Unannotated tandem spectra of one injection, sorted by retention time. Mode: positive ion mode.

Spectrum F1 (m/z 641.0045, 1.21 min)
329.208 | 5
331.223 | 5
373.961 | 8
540.032 | 6
542.005 | 6
543.867 | 5
582.009 | 7
601.894 | 5
602.021 | 41
641.004 | 100

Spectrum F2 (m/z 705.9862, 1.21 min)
309.964 | 6
582.025 | 8
602.023 | 20
603.026 | 8
622.028 | 9
641.009 | 7
644.009 | 100
645.008 | 18
645.069 | 11
705.987 | 40

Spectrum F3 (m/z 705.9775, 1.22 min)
393.981 | 7
518.013 | 7
562.018 | 8
582.012 | 16
602.022 | 15
603.028 | 6
644.013 | 100
645.020 | 18
685.971 | 7
705.985 | 42

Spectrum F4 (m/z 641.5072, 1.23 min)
227.099 | 13
248.918 | 19
290.953 | 11
302.363 | 13
419.973 | 15
518.005 | 20
542.011 | 27
562.014 | 13
602.023 | 100
622.022 | 14

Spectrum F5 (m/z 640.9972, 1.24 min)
311.935 | 6
373.968 | 6
400.086 | 6
517.998 | 7
540.000 | 8
582.015 | 11
602.027 | 77
622.023 | 10
637.975 | 6
641.003 | 100

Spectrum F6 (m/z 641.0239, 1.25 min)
310.134 | 13
432.162 | 13
435.979 | 12
518.008 | 14
528.440 | 13
540.003 | 21
582.019 | 17
601.925 | 23
602.021 | 100
603.021 | 19

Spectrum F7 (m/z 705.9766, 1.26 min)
415.268 | 5
580.588 | 5
602.024 | 23
622.026 | 5
641.004 | 6
644.008 | 100
645.014 | 8
646.013 | 5
685.969 | 7
705.976 | 28

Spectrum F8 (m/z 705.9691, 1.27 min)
329.095 | 5
371.968 | 5
374.879 | 5
407.173 | 5
582.020 | 8
602.025 | 19
622.029 | 9
644.011 | 100
645.003 | 18
705.978 | 44

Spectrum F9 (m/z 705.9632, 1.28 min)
83.022 | 7
398.024 | 6
435.884 | 6
518.001 | 9
542.888 | 8
582.005 | 8
590.481 | 8
602.023 | 29
644.013 | 100
645.020 | 15

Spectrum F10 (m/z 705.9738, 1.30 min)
269.978 | 4
303.944 | 5
518.008 | 5
538.015 | 7
582.031 | 9
602.026 | 11
603.009 | 9
644.007 | 100
644.994 | 8
705.976 | 64

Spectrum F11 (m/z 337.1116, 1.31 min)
130.066 | 7
155.982 | 8
171.032 | 6
221.120 | 6
269.100 | 6
307.081 | 6
308.816 | 8
312.828 | 7
312.914 | 7
337.109 | 100

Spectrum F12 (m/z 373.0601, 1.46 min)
84.974 | 15
197.011 | 18
229.921 | 12
239.024 | 49
240.029 | 18
246.002 | 13
257.036 | 100
275.045 | 16
298.009 | 13
317.999 | 14

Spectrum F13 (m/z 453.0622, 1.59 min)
140.063 | 24
220.029 | 30
257.051 | 19
264.018 | 23
282.029 | 62
283.035 | 20
284.029 | 18
300.039 | 30
301.041 | 18
453.058 | 100

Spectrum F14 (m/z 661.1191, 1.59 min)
190.050 | 18
238.037 | 19
256.051 | 22
264.022 | 23
282.029 | 100
283.031 | 22
453.056 | 75
454.066 | 36
471.081 | 41
622.030 | 21

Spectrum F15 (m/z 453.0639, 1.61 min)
162.061 | 18
192.034 | 16
202.019 | 35
210.047 | 22
228.068 | 14
256.055 | 16
264.023 | 25
282.028 | 100
283.032 | 20
453.062 | 86

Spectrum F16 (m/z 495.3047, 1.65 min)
98.096 | 22
112.109 | 12
129.141 | 21
155.116 | 11
264.874 | 11
310.923 | 13
441.430 | 11
466.277 | 21
493.274 | 18
495.299 | 100

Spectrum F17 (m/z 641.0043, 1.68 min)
203.962 | 7
307.993 | 7
393.972 | 6
519.999 | 8
542.022 | 7
582.012 | 24
602.025 | 40
603.025 | 8
637.962 | 9
641.008 | 100

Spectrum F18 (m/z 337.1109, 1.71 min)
154.020 | 8
159.078 | 10
171.150 | 8
198.017 | 7
255.112 | 7
265.155 | 7
267.082 | 7
305.963 | 9
335.117 | 10
337.107 | 100

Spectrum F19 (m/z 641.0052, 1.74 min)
252.929 | 5
358.018 | 4
393.976 | 4
497.550 | 4
517.996 | 6
522.040 | 4
540.008 | 4
582.049 | 4
602.022 | 45
641.006 | 100

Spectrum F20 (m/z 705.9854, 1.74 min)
102.968 | 8
498.838 | 8
543.077 | 9
602.020 | 17
622.025 | 12
641.001 | 10
644.008 | 100
644.987 | 14
685.970 | 13
705.987 | 54

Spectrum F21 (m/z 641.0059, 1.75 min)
240.896 | 8
318.726 | 10
348.022 | 10
371.967 | 8
538.875 | 8
540.010 | 9
582.018 | 10
602.024 | 36
603.010 | 9
641.008 | 100

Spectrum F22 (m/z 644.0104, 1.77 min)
393.971 | 2
455.989 | 2
475.998 | 2
518.005 | 3
602.022 | 12
603.019 | 2
641.005 | 20
641.504 | 6
641.992 | 2
644.012 | 100

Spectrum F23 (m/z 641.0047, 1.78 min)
247.930 | 8
313.938 | 6
324.986 | 7
338.191 | 6
435.983 | 10
540.016 | 11
582.019 | 12
602.024 | 51
603.034 | 8
640.998 | 100

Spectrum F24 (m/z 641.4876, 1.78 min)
266.935 | 14
309.200 | 14
331.072 | 12
353.960 | 17
391.936 | 12
582.020 | 16
601.984 | 25
602.027 | 100
603.024 | 18
630.998 | 15

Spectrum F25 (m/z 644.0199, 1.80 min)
309.948 | 8
502.018 | 8
538.025 | 11
540.011 | 8
542.004 | 8
602.026 | 43
603.032 | 10
641.002 | 100
641.510 | 22
642.000 | 10

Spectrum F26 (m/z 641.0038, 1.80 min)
212.913 | 9
453.992 | 8
518.002 | 9
539.999 | 10
541.358 | 8
582.006 | 10
602.026 | 57
603.034 | 17
604.015 | 8
641.004 | 100

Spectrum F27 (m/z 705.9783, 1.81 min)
394.991 | 6
418.461 | 7
602.019 | 23
602.964 | 6
641.004 | 9
643.895 | 8
644.015 | 100
645.009 | 17
646.026 | 7
705.978 | 49

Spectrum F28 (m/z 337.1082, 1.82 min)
144.993 | 8
196.069 | 7
215.078 | 8
235.007 | 9
245.165 | 8
250.975 | 8
263.009 | 7
328.136 | 9
331.240 | 10
337.105 | 100

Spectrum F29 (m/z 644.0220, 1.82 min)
371.971 | 17
393.967 | 14
526.603 | 13
538.002 | 13
582.017 | 15
602.025 | 66
637.980 | 13
641.003 | 100
641.510 | 38
642.003 | 20

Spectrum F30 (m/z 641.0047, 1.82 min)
229.924 | 17
242.001 | 15
308.733 | 15
518.012 | 16
520.006 | 16
562.008 | 18
582.018 | 25
602.024 | 91
622.035 | 18
640.997 | 100

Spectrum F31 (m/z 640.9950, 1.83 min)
372.963 | 5
393.949 | 5
455.983 | 7
517.998 | 11
562.008 | 10
582.012 | 8
601.968 | 9
602.030 | 48
603.034 | 7
641.003 | 100

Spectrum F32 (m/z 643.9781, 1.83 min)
394.956 | 7
540.010 | 7
582.027 | 20
597.968 | 8
602.024 | 41
603.016 | 23
637.972 | 13
641.003 | 100
641.064 | 8
641.501 | 22

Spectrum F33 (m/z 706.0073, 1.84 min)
273.019 | 6
472.760 | 7
602.025 | 19
603.028 | 7
608.882 | 6
622.026 | 11
643.930 | 10
644.012 | 100
645.011 | 15
657.986 | 9

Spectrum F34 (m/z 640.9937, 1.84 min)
171.934 | 10
247.937 | 13
274.947 | 10
285.961 | 10
350.080 | 10
477.987 | 13
521.918 | 9
582.018 | 14
602.023 | 100
603.031 | 14

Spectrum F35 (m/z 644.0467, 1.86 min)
308.004 | 12
373.970 | 17
374.195 | 14
487.930 | 13
583.023 | 11
601.968 | 14
602.024 | 76
604.041 | 16
641.003 | 100
641.504 | 30

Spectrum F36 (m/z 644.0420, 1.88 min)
332.946 | 22
373.964 | 20
497.984 | 20
562.016 | 18
582.021 | 31
602.019 | 100
603.032 | 30
637.975 | 21
640.997 | 85
641.510 | 44

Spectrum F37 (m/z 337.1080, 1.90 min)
120.073 | 5
153.091 | 6
155.007 | 6
176.073 | 8
206.097 | 10
237.092 | 5
287.019 | 9
303.056 | 7
310.037 | 9
337.107 | 100

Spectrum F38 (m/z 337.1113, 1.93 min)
100.073 | 48
130.065 | 72
168.994 | 48
183.144 | 45
204.078 | 45
229.005 | 52
245.964 | 55
298.163 | 59
317.120 | 53
331.219 | 100

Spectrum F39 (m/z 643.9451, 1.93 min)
247.934 | 10
561.961 | 10
562.008 | 11
582.023 | 16
602.018 | 100
603.028 | 10
619.967 | 10
640.859 | 11
641.003 | 78
641.497 | 19

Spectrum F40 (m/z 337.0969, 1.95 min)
86.098 | 29
132.111 | 29
206.119 | 100
226.997 | 38
231.110 | 30
241.054 | 42
264.866 | 29
319.202 | 28
319.291 | 34
332.220 | 28

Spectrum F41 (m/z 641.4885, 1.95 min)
310.966 | 12
417.977 | 18
447.086 | 11
492.863 | 13
517.998 | 14
520.018 | 11
546.812 | 13
582.025 | 27
602.022 | 100
641.495 | 31

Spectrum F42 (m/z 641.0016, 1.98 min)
239.943 | 10
330.014 | 10
457.992 | 8
475.019 | 9
497.998 | 8
582.004 | 16
602.020 | 70
631.038 | 9
639.285 | 12
641.005 | 100

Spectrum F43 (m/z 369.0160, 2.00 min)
251.930 | 63
292.697 | 65
332.054 | 60
338.002 | 59
348.016 | 65
348.751 | 100
349.008 | 62
357.155 | 57
358.719 | 63
360.012 | 95

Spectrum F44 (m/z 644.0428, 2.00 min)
191.957 | 10
373.962 | 14
455.981 | 12
518.002 | 12
562.006 | 11
602.023 | 40
603.016 | 13
641.001 | 100
641.503 | 24
642.009 | 17

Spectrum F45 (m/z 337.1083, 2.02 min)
83.084 | 5
114.091 | 6
134.929 | 5
170.138 | 5
179.015 | 5
186.100 | 5
308.998 | 5
319.205 | 5
328.656 | 6
337.106 | 100

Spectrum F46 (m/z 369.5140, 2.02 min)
122.999 | 96
162.054 | 71
247.941 | 100
249.978 | 79
271.929 | 79
284.160 | 67
287.952 | 94
298.705 | 71
342.063 | 62
349.003 | 75

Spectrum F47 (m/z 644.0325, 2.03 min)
161.102 | 5
458.168 | 5
459.979 | 5
582.026 | 7
602.025 | 37
603.034 | 10
637.977 | 10
641.002 | 100
641.506 | 20
642.001 | 8

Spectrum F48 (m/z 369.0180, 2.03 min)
173.139 | 42
176.944 | 41
185.952 | 100
215.140 | 42
255.123 | 41
259.051 | 42
318.995 | 48
339.003 | 68
341.130 | 57
360.019 | 57

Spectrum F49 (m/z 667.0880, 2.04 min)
243.943 | 10
274.809 | 11
393.974 | 12
450.956 | 7
456.118 | 10
522.000 | 17
602.026 | 12
622.029 | 100
622.132 | 7
623.027 | 13

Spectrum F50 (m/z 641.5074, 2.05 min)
165.941 | 10
244.929 | 11
247.933 | 9
518.002 | 9
583.013 | 9
602.021 | 100
603.030 | 21
617.970 | 13
637.960 | 10
641.502 | 52

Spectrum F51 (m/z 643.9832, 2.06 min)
455.995 | 15
477.990 | 12
561.896 | 10
562.011 | 18
582.020 | 24
602.024 | 91
603.030 | 18
637.968 | 10
641.003 | 100
641.499 | 34

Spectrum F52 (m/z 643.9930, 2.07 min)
174.937 | 8
269.943 | 7
518.001 | 11
538.009 | 9
582.015 | 8
602.025 | 73
603.022 | 9
641.006 | 100
641.509 | 22
641.994 | 9

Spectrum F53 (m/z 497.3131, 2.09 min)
129.140 | 23
162.090 | 9
164.073 | 10
282.894 | 8
303.170 | 10
303.870 | 11
327.080 | 8
387.066 | 8
391.277 | 12
497.311 | 100

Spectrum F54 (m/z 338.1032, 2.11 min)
170.037 | 20
176.068 | 30
187.181 | 26
268.129 | 18
269.161 | 25
275.147 | 29
285.046 | 19
310.217 | 34
322.142 | 20
338.108 | 100

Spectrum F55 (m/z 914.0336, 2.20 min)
293.014 | 100
294.021 | 10
295.014 | 14
311.023 | 12
386.929 | 6
421.470 | 6
593.797 | 9
643.849 | 6
644.005 | 7
645.005 | 7

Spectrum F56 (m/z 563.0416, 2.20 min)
220.031 | 6
293.014 | 100
294.017 | 11
295.016 | 16
311.017 | 8
349.050 | 6
363.014 | 6
449.091 | 6
467.015 | 5
537.251 | 6

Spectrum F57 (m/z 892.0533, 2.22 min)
156.011 | 12
271.031 | 34
272.037 | 7
540.005 | 4
621.931 | 3
622.031 | 100
623.036 | 16

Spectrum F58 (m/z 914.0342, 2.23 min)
179.006 | 7
271.034 | 13
292.977 | 13
293.013 | 100
294.021 | 13
295.004 | 6
436.493 | 6
538.463 | 6
578.445 | 6
602.023 | 9

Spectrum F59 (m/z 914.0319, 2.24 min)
293.013 | 100
294.022 | 13
295.010 | 21
311.021 | 11
418.097 | 7
600.431 | 9
639.596 | 8
644.007 | 7
676.341 | 7
682.886 | 9

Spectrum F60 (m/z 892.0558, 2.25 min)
156.011 | 16
245.941 | 4
271.032 | 45
272.034 | 5
289.947 | 3
475.995 | 4
540.005 | 4
622.029 | 100
623.028 | 13
624.034 | 7

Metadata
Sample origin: Homo sapiens
Instrument: impact
Material: feces
Clinical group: healthy
Time: day 18
Extract: ethanol-water (9:1)
Method: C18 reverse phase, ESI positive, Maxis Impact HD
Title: Malawi Legume Study
MassIVE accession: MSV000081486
